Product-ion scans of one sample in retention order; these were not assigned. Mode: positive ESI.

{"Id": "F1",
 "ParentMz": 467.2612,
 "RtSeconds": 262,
 "data": [[95.0897,32],[123.0404,32],[139.0785,37],[139.1078,34],[227.1258,28],[233.1148,42],[249.1083,35],[251.1257,77],[252.1316,34],[265.1339,43],[290.1310,28],[309.1607,28],[413.2684,33],[429.2545,30],[449.2476,60],[450.2804,32],[465.2456,100],[467.2615,96]]}

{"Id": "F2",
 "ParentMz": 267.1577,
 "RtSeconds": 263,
 "data": [[99.0836,10],[113.0614,9],[122.0559,10],[128.1137,11],[135.1133,11],[139.1094,9],[147.1146,11],[153.1283,8],[171.0851,9],[177.1684,15],[190.1661,9],[191.1035,10],[209.1217,11],[231.1347,10],[233.1558,13],[249.1137,11],[249.1474,11],[267.1562,100]]}

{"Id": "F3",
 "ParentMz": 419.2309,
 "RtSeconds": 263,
 "data": [[107.0874,21],[115.0754,22],[125.0948,25],[157.0844,18],[167.0711,22],[171.1009,23],[213.1127,48],[227.1296,61],[231.1217,100],[232.1275,28],[245.1378,74],[246.1373,18],[335.1820,18],[360.1497,18],[383.2014,27],[401.2155,83],[402.2157,19],[417.2313,33]]}

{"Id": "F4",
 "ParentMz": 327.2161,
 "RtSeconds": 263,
 "data": [[95.0858,66],[119.0839,68],[125.0956,74],[127.1100,75],[149.0973,65],[151.0754,62],[155.1050,61],[159.1155,59],[163.1083,71],[201.1718,58],[205.1205,87],[209.1205,58],[273.1510,74],[291.1910,100],[308.1566,59],[308.2207,67],[309.2067,84],[325.2010,75]]}

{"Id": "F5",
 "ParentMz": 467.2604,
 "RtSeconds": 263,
 "data": [[125.1000,18],[153.0939,19],[165.0846,15],[179.1069,19],[183.1025,27],[251.1238,60],[252.1277,15],[265.1383,18],[268.1199,19],[293.1396,17],[295.1623,18],[425.2177,18],[431.2377,15],[447.2273,19],[447.2770,19],[451.2730,22],[465.2485,71],[467.2589,100]]}

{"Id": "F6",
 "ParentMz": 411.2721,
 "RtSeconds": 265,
 "data": [[95.0849,48],[125.0963,63],[127.1114,45],[135.0755,53],[143.1071,42],[151.0795,51],[153.0965,42],[161.1295,42],[171.1022,50],[177.1295,43],[184.0748,46],[227.1275,52],[251.1394,47],[375.2448,76],[391.2422,42],[393.2641,51],[409.2267,100],[409.2635,72]]}

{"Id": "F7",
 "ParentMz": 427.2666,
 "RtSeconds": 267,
 "data": [[99.0420,58],[123.0788,62],[123.1156,66],[125.0987,70],[133.0990,55],[139.0728,93],[181.0841,52],[183.0995,100],[187.1122,49],[213.1329,54],[227.1234,60],[271.0656,54],[275.1295,58],[310.0758,53],[407.2413,97],[409.1607,50],[425.2178,91],[425.3149,80]]}

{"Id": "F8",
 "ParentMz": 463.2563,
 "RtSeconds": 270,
 "data": [[101.0964,33],[125.0946,75],[143.1068,46],[155.1053,45],[167.1055,33],[171.1032,37],[183.0970,55],[189.1082,42],[217.1429,44],[225.1116,38],[227.1289,100],[245.1383,64],[283.1483,43],[301.1668,35],[443.2672,38],[445.2416,69],[461.2534,90],[463.2571,83]]}

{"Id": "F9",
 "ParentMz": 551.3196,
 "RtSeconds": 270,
 "data": [[99.0421,15],[125.0012,16],[153.0889,13],[184.0728,33],[226.1460,14],[234.1060,14],[267.1588,14],[339.1599,15],[351.1769,16],[365.1872,12],[393.2188,12],[435.2395,18],[493.2733,12],[519.3085,14],[548.2801,19],[549.2991,50],[549.3512,15],[551.3157,100]]}

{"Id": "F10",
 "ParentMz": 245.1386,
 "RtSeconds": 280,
 "data": [[87.0465,27],[97.1045,25],[109.1034,34],[126.0993,46],[127.1126,23],[139.0819,32],[140.0636,25],[149.9565,25],[157.1420,23],[175.1156,22],[178.1246,24],[189.1161,25],[193.1577,24],[211.1241,24],[226.1250,26],[226.1707,24],[234.1226,24],[245.1358,100]]}

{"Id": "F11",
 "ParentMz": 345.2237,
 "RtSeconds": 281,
 "data": [[89.0267,4],[93.0702,4],[95.0853,4],[99.0415,6],[111.0842,5],[121.1027,4],[139.1077,4],[149.1334,6],[150.0223,4],[167.1115,5],[184.0666,4],[203.1192,5],[239.0936,4],[251.1046,4],[260.0958,4],[343.2140,4],[343.6891,4],[345.2256,100]]}

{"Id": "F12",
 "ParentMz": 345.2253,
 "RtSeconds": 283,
 "data": [[98.0573,3],[129.0770,3],[141.0892,5],[159.1171,3],[168.1157,3],[169.0863,4],[185.1202,3],[211.1437,4],[213.1193,5],[226.1498,3],[229.1593,3],[233.2233,3],[262.1134,2],[291.1948,5],[309.1716,4],[309.2059,4],[327.2258,3],[345.2253,100]]}

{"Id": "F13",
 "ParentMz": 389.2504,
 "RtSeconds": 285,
 "data": [[111.0444,5],[119.0872,4],[121.1024,4],[135.0809,4],[147.1170,4],[153.0914,5],[155.0829,5],[189.1270,4],[203.1079,4],[223.1377,5],[225.1338,4],[237.1072,4],[309.1555,4],[353.2309,5],[356.2030,4],[369.2244,4],[387.2172,9],[389.2496,100]]}

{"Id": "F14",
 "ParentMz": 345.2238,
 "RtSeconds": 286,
 "data": [[109.1018,11],[137.0940,15],[139.0844,10],[157.1271,10],[167.0296,11],[169.0810,12],[193.1220,14],[208.1136,10],[211.1368,13],[277.0822,14],[307.2256,11],[309.2085,17],[310.2121,15],[311.2221,27],[323.2527,10],[325.2376,13],[327.2166,16],[345.2244,100]]}

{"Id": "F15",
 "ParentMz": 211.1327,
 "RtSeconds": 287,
 "data": [[79.0555,70],[91.0527,40],[93.0727,39],[109.0673,31],[111.0835,62],[119.0824,30],[133.0667,38],[166.0009,29],[169.0895,37],[171.1008,31],[175.1094,45],[175.1426,47],[188.0202,31],[191.0802,33],[193.1210,58],[193.1535,40],[195.1379,35],[211.1307,100]]}

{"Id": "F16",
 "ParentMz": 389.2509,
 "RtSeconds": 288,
 "data": [[107.0834,16],[111.0816,13],[149.0219,10],[185.1300,11],[219.1399,15],[232.1226,11],[237.1380,10],[263.0832,11],[278.1683,10],[308.1394,12],[309.1593,11],[310.1913,12],[344.2721,12],[353.2293,15],[371.2402,15],[387.2245,18],[387.2684,12],[389.2484,100]]}

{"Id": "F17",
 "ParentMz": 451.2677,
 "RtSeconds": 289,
 "data": [[111.0739,11],[137.1004,14],[143.1044,18],[161.1019,11],[165.0870,10],[167.1036,17],[193.1203,11],[249.1495,12],[275.1394,14],[307.1476,10],[333.2033,10],[351.2163,10],[415.2317,15],[431.2388,15],[433.2590,12],[449.2469,100],[449.3014,11],[451.2619,96]]}

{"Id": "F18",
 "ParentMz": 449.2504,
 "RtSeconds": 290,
 "data": [[185.1148,12],[193.1181,17],[203.1349,14],[209.1532,17],[223.0893,13],[227.1316,12],[259.1288,19],[265.1427,13],[276.2002,22],[293.1664,20],[307.1441,13],[337.1943,15],[351.2132,12],[415.2340,18],[430.2641,19],[434.2590,13],[447.2381,38],[449.2509,100]]}

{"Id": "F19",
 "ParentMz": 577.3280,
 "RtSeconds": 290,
 "data": [[171.1063,71],[177.0902,47],[245.1357,47],[246.1348,47],[263.1275,44],[267.1548,62],[377.2367,44],[415.2012,44],[415.2340,48],[421.2454,52],[461.2501,51],[539.2843,51],[541.2935,58],[544.2791,47],[557.3079,53],[559.3177,47],[560.3145,49],[575.3223,100]]}

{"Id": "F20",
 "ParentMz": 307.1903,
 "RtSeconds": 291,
 "data": [[86.0950,32],[131.0722,28],[163.1165,47],[171.1170,32],[183.0405,32],[217.1929,29],[220.0663,27],[227.0588,27],[232.0981,27],[247.1243,47],[272.1661,29],[273.1881,45],[288.1466,27],[289.1774,42],[291.1962,49],[291.2615,38],[305.1742,38],[307.1859,100]]}

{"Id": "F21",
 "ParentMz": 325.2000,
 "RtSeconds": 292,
 "data": [[99.0442,100],[107.0860,55],[136.1214,44],[145.1033,44],[151.0717,55],[153.0904,75],[169.0888,55],[205.1274,61],[209.1170,68],[240.1352,44],[245.0887,65],[247.1105,55],[287.1588,52],[289.1799,47],[291.1934,57],[307.1893,47],[309.2104,51],[323.1862,51]]}

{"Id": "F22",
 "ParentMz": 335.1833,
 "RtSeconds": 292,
 "data": [[89.0631,24],[113.0605,27],[132.0893,21],[137.0963,18],[143.0844,18],[153.0570,18],[193.1337,20],[209.0899,18],[213.1048,18],[225.1075,20],[239.2042,18],[248.1930,19],[293.1882,19],[301.2303,23],[316.1877,20],[333.1630,25],[333.2028,38],[335.1795,100]]}

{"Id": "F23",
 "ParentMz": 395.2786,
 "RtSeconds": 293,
 "data": [[99.0401,56],[123.0794,44],[125.0992,92],[155.1084,73],[163.1115,50],[184.0694,78],[189.1295,54],[193.1586,54],[207.1391,45],[209.1148,49],[209.1560,47],[277.2173,50],[359.2581,51],[378.2678,52],[379.2496,46],[393.1839,46],[393.2323,51],[395.2739,100]]}

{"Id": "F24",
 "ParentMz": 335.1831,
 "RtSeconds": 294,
 "data": [[85.1019,21],[89.0606,31],[109.0647,31],[150.1005,17],[159.1172,24],[181.1227,25],[185.0995,16],[213.0498,19],[244.1757,19],[252.1489,18],[259.1737,18],[293.1738,21],[299.2155,39],[307.1911,16],[318.2423,19],[319.2337,18],[333.1888,33],[335.1840,100]]}

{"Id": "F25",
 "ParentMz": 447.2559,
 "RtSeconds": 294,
 "data": [[133.0653,96],[171.1042,56],[185.1170,100],[239.1223,45],[241.1439,100],[245.1392,47],[259.1502,54],[279.1200,47],[297.1331,59],[351.1801,42],[427.2471,41],[429.1920,51],[429.2453,67],[430.2382,75],[430.2518,48],[430.2600,86],[445.2298,42],[445.2424,41]]}

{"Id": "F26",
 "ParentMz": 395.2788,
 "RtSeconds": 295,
 "data": [[123.0799,57],[125.0964,57],[125.1347,30],[133.1035,32],[135.1157,31],[140.1203,32],[169.1235,33],[181.1253,32],[183.0971,46],[193.1591,41],[251.0860,56],[293.2119,38],[295.2246,81],[358.2586,33],[359.2641,36],[377.2701,100],[377.3274,40],[393.2214,58]]}

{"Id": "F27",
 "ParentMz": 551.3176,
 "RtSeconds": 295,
 "data": [[99.0441,21],[135.0833,36],[137.0522,20],[165.0857,18],[184.0718,20],[191.1081,19],[227.1270,21],[229.0735,23],[283.1180,22],[309.2034,19],[335.1822,55],[336.2003,25],[375.1721,19],[533.2985,32],[535.3264,27],[549.3037,72],[549.3646,71],[551.3163,100]]}

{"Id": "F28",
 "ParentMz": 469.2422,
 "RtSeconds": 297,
 "data": [[99.0434,27],[139.0796,11],[155.1051,13],[227.1263,15],[244.1349,11],[263.1613,14],[277.1708,12],[279.1573,12],[331.1024,13],[332.0907,11],[371.3615,12],[431.2817,17],[436.2936,15],[437.2847,13],[449.2817,15],[467.2650,33],[467.3107,14],[469.2379,100]]}

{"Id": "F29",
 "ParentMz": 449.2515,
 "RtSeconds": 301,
 "data": [[109.0679,26],[141.0952,21],[155.1101,25],[171.1000,26],[196.0948,20],[222.1132,25],[226.0982,27],[243.1543,21],[246.1893,29],[259.1573,21],[428.2731,21],[429.2467,40],[432.2859,31],[433.2528,32],[447.2329,55],[447.2508,31],[447.2675,42],[449.2525,100]]}

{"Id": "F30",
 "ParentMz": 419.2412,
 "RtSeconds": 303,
 "data": [[92.0571,5],[97.1034,6],[137.0916,5],[167.0706,5],[171.0998,10],[209.1271,5],[227.1261,20],[245.1380,8],[280.2041,6],[321.1456,5],[322.6523,5],[362.2428,6],[383.2156,7],[399.2364,13],[400.2415,18],[417.2270,14],[417.2773,30],[419.2407,100]]}

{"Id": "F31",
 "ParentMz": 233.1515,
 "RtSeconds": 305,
 "data": [[86.0582,15],[114.1263,14],[127.0769,12],[147.1195,13],[151.1447,13],[159.0669,15],[159.1171,14],[162.0900,13],[171.1425,15],[172.0970,50],[173.1221,14],[175.1106,17],[182.0656,13],[211.1157,18],[214.1014,12],[215.1470,15],[224.0970,13],[233.1512,100]]}

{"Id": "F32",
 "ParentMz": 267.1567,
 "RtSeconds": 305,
 "data": [[105.0665,14],[138.0687,9],[139.1163,10],[156.0665,9],[171.1131,9],[173.0897,10],[184.0742,14],[188.1157,9],[191.1050,9],[193.1228,10],[209.1226,11],[231.1380,10],[247.1253,9],[249.1477,15],[249.1866,10],[257.1420,9],[263.0767,9],[267.1564,100]]}

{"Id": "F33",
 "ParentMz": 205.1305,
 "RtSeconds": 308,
 "data": [[81.0665,13],[87.0383,11],[115.0413,16],[123.0440,12],[123.0815,13],[138.1270,14],[149.0974,12],[158.0430,9],[172.0929,12],[175.0262,9],[178.1162,14],[178.1338,11],[186.1140,10],[188.1101,13],[192.0955,11],[194.1122,13],[195.0939,12],[205.1295,100]]}

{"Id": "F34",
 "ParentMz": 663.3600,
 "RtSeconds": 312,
 "data": [[171.0994,32],[189.1109,50],[227.1275,100],[242.1527,29],[245.1366,45],[271.1765,31],[335.2161,37],[365.1935,32],[397.2194,28],[411.2359,28],[415.2323,80],[457.2432,31],[475.2568,26],[625.3254,31],[627.3328,62],[642.3553,34],[645.3448,28],[661.3905,42]]}

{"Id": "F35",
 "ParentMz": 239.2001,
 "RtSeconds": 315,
 "data": [[95.0509,42],[97.1017,60],[111.1157,41],[129.0955,46],[139.1085,69],[140.1155,39],[153.0619,38],[153.0898,38],[172.0956,38],[174.1384,39],[181.0235,45],[203.1812,47],[211.2081,100],[212.2079,71],[221.1551,62],[221.1897,70],[223.0950,48],[223.1796,40]]}

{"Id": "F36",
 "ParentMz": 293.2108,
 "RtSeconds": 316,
 "data": [[83.0493,40],[95.0485,32],[119.0864,37],[131.0892,30],[147.1201,41],[149.0201,34],[149.0964,30],[163.1445,30],[171.1034,28],[177.1628,40],[181.1198,28],[195.1033,39],[237.1071,32],[275.2006,49],[276.1743,28],[276.2028,32],[291.1938,32],[293.2082,100]]}

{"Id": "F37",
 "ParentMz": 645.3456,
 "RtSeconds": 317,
 "data": [[213.1093,51],[227.1282,100],[301.1511,50],[315.1553,45],[318.1654,41],[387.2336,58],[401.2116,64],[415.2392,41],[421.2194,52],[435.2317,50],[439.2324,49],[457.2469,54],[471.2514,42],[591.3075,64],[607.3167,46],[609.3248,76],[629.3409,58],[630.3535,50]]}

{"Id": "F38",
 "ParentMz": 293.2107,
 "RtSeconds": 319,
 "data": [[127.1113,34],[147.1129,58],[151.1129,38],[165.0929,58],[167.1129,38],[177.1624,59],[183.1116,33],[195.1043,53],[209.1147,52],[211.2110,39],[228.1026,36],[239.1719,38],[259.0934,38],[275.1392,35],[275.2016,56],[277.1831,37],[277.2179,63],[293.2143,100]]}

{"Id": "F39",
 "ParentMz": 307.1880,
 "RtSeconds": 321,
 "data": [[107.0856,16],[111.1157,13],[127.0903,13],[133.0904,13],[134.1099,13],[155.1098,14],[161.0614,15],[163.0404,15],[178.0799,14],[180.1045,15],[183.1158,16],[207.0252,13],[207.1403,13],[243.1141,13],[289.1817,22],[291.2029,20],[305.1488,21],[307.1905,100]]}

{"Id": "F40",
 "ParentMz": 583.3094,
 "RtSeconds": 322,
 "data": [[165.0904,7],[171.1002,17],[223.1428,8],[227.1279,12],[245.1400,7],[267.1538,12],[377.2196,7],[385.2179,8],[395.2006,13],[399.2350,9],[409.2205,9],[415.2253,17],[427.2357,7],[548.2845,8],[580.3552,15],[581.3016,14],[581.3549,11],[583.3091,100]]}

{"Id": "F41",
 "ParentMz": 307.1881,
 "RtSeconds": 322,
 "data": [[93.0747,41],[107.0525,32],[125.0613,34],[125.1058,34],[127.1097,53],[169.0579,33],[169.0863,56],[190.1225,50],[220.0730,53],[224.1626,33],[227.1639,40],[229.1007,45],[268.1538,34],[289.1812,34],[290.2170,36],[291.1927,39],[305.2123,39],[307.1844,100]]}

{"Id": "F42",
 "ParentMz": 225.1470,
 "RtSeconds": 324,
 "data": [[85.0249,17],[95.0899,21],[99.0457,16],[109.1028,16],[125.0570,16],[125.0956,22],[127.9773,19],[143.1084,16],[147.1197,17],[170.1299,16],[191.1327,16],[203.0970,19],[204.1040,24],[207.1085,16],[207.1772,24],[209.1526,48],[209.1994,19],[225.1436,100]]}

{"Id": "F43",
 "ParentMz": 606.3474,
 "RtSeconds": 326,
 "data": [[125.0938,39],[171.1026,46],[188.1100,40],[227.1261,100],[245.1389,49],[285.2058,71],[401.2120,52],[402.2140,34],[417.2212,41],[483.2523,33],[539.3294,41],[553.2994,36],[571.3040,80],[585.3214,48],[589.3072,38],[603.3657,40],[603.3781,38],[604.3275,50]]}

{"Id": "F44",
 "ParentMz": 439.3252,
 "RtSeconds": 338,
 "data": [[89.0608,66],[93.0689,56],[125.0945,52],[133.0846,79],[149.1324,33],[173.0958,36],[177.1127,49],[196.1338,34],[201.1849,40],[221.1129,40],[326.1632,34],[327.2130,49],[391.1430,52],[395.3120,34],[403.2789,39],[414.1606,73],[437.1908,72],[439.3221,100]]}

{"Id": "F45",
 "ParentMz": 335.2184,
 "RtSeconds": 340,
 "data": [[111.1220,17],[123.0806,17],[123.1168,17],[131.0745,18],[133.0988,27],[153.1012,18],[159.1227,16],[172.1243,16],[173.1387,22],[195.0967,25],[246.0740,17],[257.1195,16],[291.2325,22],[317.2223,21],[319.2240,21],[320.1398,18],[333.2025,22],[335.2225,100]]}

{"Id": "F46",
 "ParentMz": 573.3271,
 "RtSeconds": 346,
 "data": [[99.0441,22],[155.1052,27],[165.1303,18],[171.1018,49],[213.1141,26],[214.1159,17],[227.1270,69],[313.2131,18],[368.2163,17],[383.2103,17],[385.2210,100],[398.2273,17],[399.2368,38],[401.2163,22],[415.2326,44],[537.3071,28],[553.3411,26],[555.3112,89]]}

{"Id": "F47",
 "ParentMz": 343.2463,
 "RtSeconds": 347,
 "data": [[95.0858,67],[97.0617,39],[109.1027,68],[114.0869,22],[123.0786,28],[141.0890,21],[151.1089,33],[157.1321,30],[169.1223,36],[207.1167,23],[211.1358,22],[246.1114,23],[289.2207,37],[307.2011,21],[325.2738,30],[326.2728,32],[327.2565,30],[343.2514,100]]}

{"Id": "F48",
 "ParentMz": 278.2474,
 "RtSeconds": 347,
 "data": [[95.0490,33],[95.0853,45],[99.0420,33],[119.0828,29],[121.1010,47],[143.0796,27],[149.0259,83],[152.1483,31],[163.1140,30],[181.1304,31],[182.1459,28],[184.1691,28],[201.1266,39],[220.2034,39],[243.2171,27],[261.2194,29],[262.2195,28],[278.2440,100]]}

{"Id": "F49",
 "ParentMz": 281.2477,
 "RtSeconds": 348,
 "data": [[81.0688,42],[95.0828,86],[97.1026,53],[107.0873,47],[111.1143,62],[119.0842,75],[121.1045,47],[149.0184,58],[149.0912,61],[149.1324,46],[165.1158,38],[169.1223,41],[175.1578,50],[183.1346,48],[189.1668,78],[205.1899,39],[245.2235,100],[246.2266,58]]}

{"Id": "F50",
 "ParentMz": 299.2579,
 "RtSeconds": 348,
 "data": [[95.0875,31],[97.0990,23],[100.0875,20],[143.1064,26],[145.1234,22],[147.1174,47],[164.1082,25],[179.1417,27],[180.1457,19],[182.1158,36],[239.2341,25],[245.2264,27],[256.1910,38],[263.2366,26],[281.2146,26],[281.2457,28],[297.2423,20],[299.2554,100]]}

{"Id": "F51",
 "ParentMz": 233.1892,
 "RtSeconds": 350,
 "data": [[87.0402,10],[88.0483,12],[95.0858,8],[106.0796,8],[125.0945,7],[137.1032,8],[141.1292,9],[143.0796,8],[159.1119,10],[161.1354,11],[162.0974,8],[172.0957,9],[188.1182,9],[188.1428,7],[217.1587,31],[221.0390,8],[223.1128,10],[233.1896,100]]}

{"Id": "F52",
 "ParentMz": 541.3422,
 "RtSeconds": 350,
 "data": [[94.0727,36],[99.0447,37],[125.0962,50],[143.1052,45],[151.1087,41],[155.1075,62],[172.0929,37],[189.1098,88],[227.1286,67],[245.1415,39],[353.2389,38],[369.2296,79],[370.2287,50],[385.2189,42],[399.2380,83],[523.3138,50],[539.3480,50],[541.3375,100]]}

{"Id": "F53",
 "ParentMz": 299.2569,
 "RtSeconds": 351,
 "data": [[95.0836,48],[97.0998,59],[109.0977,72],[127.1540,57],[136.1113,70],[141.1286,72],[155.1434,55],[169.1612,67],[182.1178,99],[200.1253,86],[239.1934,49],[245.1954,83],[256.1895,64],[257.2450,100],[263.1982,49],[265.1884,58],[279.2350,53],[280.2299,80]]}

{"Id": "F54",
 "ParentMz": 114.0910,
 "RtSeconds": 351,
 "data": [[79.0565,10],[114.0918,100]]}

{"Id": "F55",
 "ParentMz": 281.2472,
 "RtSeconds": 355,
 "data": [[91.0536,26],[95.0863,43],[97.1023,52],[109.1000,40],[115.0797,28],[121.0994,37],[128.1076,27],[133.0943,26],[135.1148,34],[155.1440,52],[189.1631,39],[246.2301,32],[263.1913,27],[263.2344,57],[264.2332,36],[265.1795,29],[265.2447,32],[281.2497,100]]}

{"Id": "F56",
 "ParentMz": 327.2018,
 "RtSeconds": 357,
 "data": [[91.0540,44],[100.0477,17],[107.0857,16],[109.1012,24],[139.0257,17],[149.0961,27],[151.1274,17],[155.1027,18],[157.1022,18],[171.0063,21],[193.1209,28],[212.1220,16],[231.1844,16],[285.2762,27],[291.1986,20],[307.2131,20],[307.2534,19],[327.2016,100]]}

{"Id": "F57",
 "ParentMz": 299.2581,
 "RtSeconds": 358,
 "data": [[83.0855,46],[109.0997,56],[123.1172,42],[141.0914,42],[155.1044,59],[155.1425,62],[177.1737,51],[183.0998,84],[239.1841,45],[239.2328,100],[257.2582,58],[258.2501,55],[263.2343,71],[280.1376,44],[281.2537,58],[283.1805,67],[297.2404,44],[299.2556,71]]}

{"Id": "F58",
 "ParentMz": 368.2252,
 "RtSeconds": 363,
 "data": [[91.0533,18],[133.1003,7],[161.0942,10],[195.0524,5],[233.1504,6],[271.1407,8],[293.2124,7],[309.1902,9],[327.1983,100],[328.2006,22],[329.1974,15],[345.2078,96],[346.2135,11],[347.2050,9],[349.1795,6],[351.2576,12],[366.2328,6],[366.2639,5]]}

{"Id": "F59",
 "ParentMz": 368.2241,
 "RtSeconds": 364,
 "data": [[91.0542,12],[98.0593,4],[153.0928,5],[159.0104,7],[171.0098,9],[199.0423,7],[229.1453,4],[277.2105,4],[285.1494,5],[293.2216,5],[294.2102,4],[327.1988,100],[328.2007,12],[329.1969,5],[345.2094,84],[346.2123,25],[351.2519,8],[353.2834,6]]}

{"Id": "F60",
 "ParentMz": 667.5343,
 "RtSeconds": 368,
 "data": [[145.1222,100],[146.1263,30],[213.1212,11],[227.1282,17],[239.1779,10],[310.2307,10],[335.1955,12],[345.2115,11],[363.2159,11],[428.2138,10],[480.2631,10],[506.3565,10],[512.3428,11],[649.3895,13],[664.4225,10],[665.3807,12],[665.4005,12],[667.5331,18]]}

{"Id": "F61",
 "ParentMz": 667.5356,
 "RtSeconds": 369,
 "data": [[107.0833,11],[125.0946,10],[139.0761,13],[145.1216,100],[146.1271,16],[185.0966,11],[204.1093,9],[205.1193,16],[218.1902,10],[227.1607,9],[261.1582,10],[269.1658,16],[289.1497,11],[289.2404,17],[311.1932,13],[664.4351,10],[665.3942,9],[665.4456,14]]}

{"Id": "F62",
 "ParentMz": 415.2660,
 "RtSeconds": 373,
 "data": [[101.0585,10],[123.1169,10],[126.0548,10],[132.0665,10],[144.0682,11],[153.0890,14],[195.1135,13],[219.2163,10],[221.1544,10],[228.1368,15],[266.2624,11],[275.1084,25],[276.1129,15],[281.2303,10],[380.3049,11],[397.2643,12],[398.3302,20],[415.2681,100]]}

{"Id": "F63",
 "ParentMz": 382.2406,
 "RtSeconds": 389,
 "data": [[91.0525,26],[92.0573,8],[107.0464,7],[145.0987,7],[159.0125,10],[171.0111,9],[172.0131,8],[183.1537,8],[185.0268,10],[271.1544,10],[341.2140,70],[342.2201,29],[343.2104,7],[349.2827,7],[359.2238,100],[360.2277,10],[363.2504,9],[380.3117,10]]}

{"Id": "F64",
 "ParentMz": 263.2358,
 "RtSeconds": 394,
 "data": [[105.0685,13],[109.0998,30],[121.1024,15],[133.1034,15],[137.0963,19],[148.1218,18],[159.0744,14],[161.1295,24],[165.1622,15],[185.0993,19],[194.1870,13],[207.0995,14],[207.1797,17],[217.0494,16],[221.0538,20],[245.2272,22],[246.2239,19],[263.2339,100]]}

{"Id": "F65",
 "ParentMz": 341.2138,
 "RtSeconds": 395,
 "data": [[91.0516,30],[95.0890,36],[97.1002,40],[99.1153,20],[105.0737,23],[139.1188,21],[155.0160,25],[155.1413,23],[165.1234,23],[185.0277,25],[227.0726,25],[298.2633,27],[305.2524,21],[321.2426,23],[322.2511,21],[323.2550,28],[339.2873,23],[341.2137,100]]}

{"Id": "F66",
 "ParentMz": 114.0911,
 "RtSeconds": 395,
 "data": [[95.0839,4],[96.0790,7],[102.5105,9],[114.0918,100]]}

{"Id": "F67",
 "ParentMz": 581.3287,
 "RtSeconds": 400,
 "data": [[161.1346,5],[163.1134,6],[211.0930,7],[279.2311,5],[301.1414,37],[302.1438,16],[303.1448,8],[305.2091,6],[319.1423,5],[373.2470,5],[393.2262,19],[407.2270,6],[437.2154,8],[564.4076,5],[578.4066,5],[579.3167,6],[579.3766,6],[581.3304,100]]}

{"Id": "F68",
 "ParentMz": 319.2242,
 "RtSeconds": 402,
 "data": [[99.0798,5],[151.0982,5],[178.1703,6],[179.1401,5],[187.0647,6],[200.0597,5],[201.1635,6],[221.1546,5],[235.1095,6],[243.2166,5],[247.2325,5],[259.0488,5],[284.1618,5],[291.2090,5],[299.1490,6],[300.1859,5],[303.2004,6],[319.2219,100]]}

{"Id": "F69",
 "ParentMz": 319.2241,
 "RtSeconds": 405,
 "data": [[89.0699,5],[111.0759,5],[129.0860,5],[139.1078,5],[151.0954,8],[165.1343,5],[169.0836,6],[171.1138,5],[173.1326,6],[193.1220,5],[205.1616,7],[209.0410,6],[217.1549,6],[274.2068,5],[283.2712,6],[303.2003,5],[308.2021,5],[319.2263,100]]}

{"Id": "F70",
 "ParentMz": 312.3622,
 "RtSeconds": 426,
 "data": [[76.0389,3],[93.0747,2],[107.0854,2],[109.1069,3],[111.0802,2],[115.0713,2],[123.1187,2],[125.0938,3],[126.1107,2],[137.1306,4],[139.1079,2],[159.0846,2],[165.0215,2],[181.1226,2],[204.1351,3],[252.1835,2],[293.2532,3],[312.3619,100]]}

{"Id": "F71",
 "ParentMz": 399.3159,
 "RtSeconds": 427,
 "data": [[93.0709,47],[107.0854,58],[129.0975,36],[133.1020,50],[147.1156,43],[151.1154,36],[159.1203,38],[177.1244,40],[189.1677,64],[191.1806,100],[192.1978,35],[195.1332,51],[203.1804,69],[207.1313,40],[217.1958,34],[274.1412,35],[383.3550,48],[397.3224,49]]}

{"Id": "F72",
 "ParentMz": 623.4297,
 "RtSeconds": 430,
 "data": [[95.0872,26],[109.0986,19],[133.0875,22],[137.1299,18],[173.0983,19],[179.0844,18],[199.1147,20],[209.1327,18],[321.2546,21],[351.2273,21],[391.3366,19],[399.3004,24],[438.3476,18],[441.3240,18],[620.3619,19],[620.4419,51],[621.4243,52],[623.4315,100]]}

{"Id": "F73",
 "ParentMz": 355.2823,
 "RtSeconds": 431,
 "data": [[93.0717,10],[95.0840,18],[107.0849,9],[109.0995,10],[133.1081,11],[138.1412,8],[149.1317,12],[155.0855,8],[185.1338,8],[203.1620,8],[206.0483,7],[245.2246,8],[263.2374,18],[296.2840,8],[331.3035,12],[337.2760,9],[338.2915,11],[355.2813,100]]}

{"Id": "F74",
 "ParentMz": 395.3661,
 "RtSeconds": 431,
 "data": [[95.0875,24],[147.1138,34],[149.1343,18],[151.1154,18],[151.1516,21],[159.1198,52],[187.1116,18],[195.1245,22],[201.1659,22],[211.2053,18],[225.1638,22],[241.1901,19],[333.3022,22],[372.7233,17],[377.3287,33],[393.2540,22],[393.3588,26],[395.3630,100]]}

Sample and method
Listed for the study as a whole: Homo sapiens, environmental samples
Acquired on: maXis
Preparation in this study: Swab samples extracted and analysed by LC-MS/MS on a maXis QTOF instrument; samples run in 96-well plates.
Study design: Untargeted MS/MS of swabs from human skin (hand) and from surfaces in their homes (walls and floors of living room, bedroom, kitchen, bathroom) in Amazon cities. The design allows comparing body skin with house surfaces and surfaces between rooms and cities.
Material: house floor surface
Data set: Amazon skin and environmental samples
Repository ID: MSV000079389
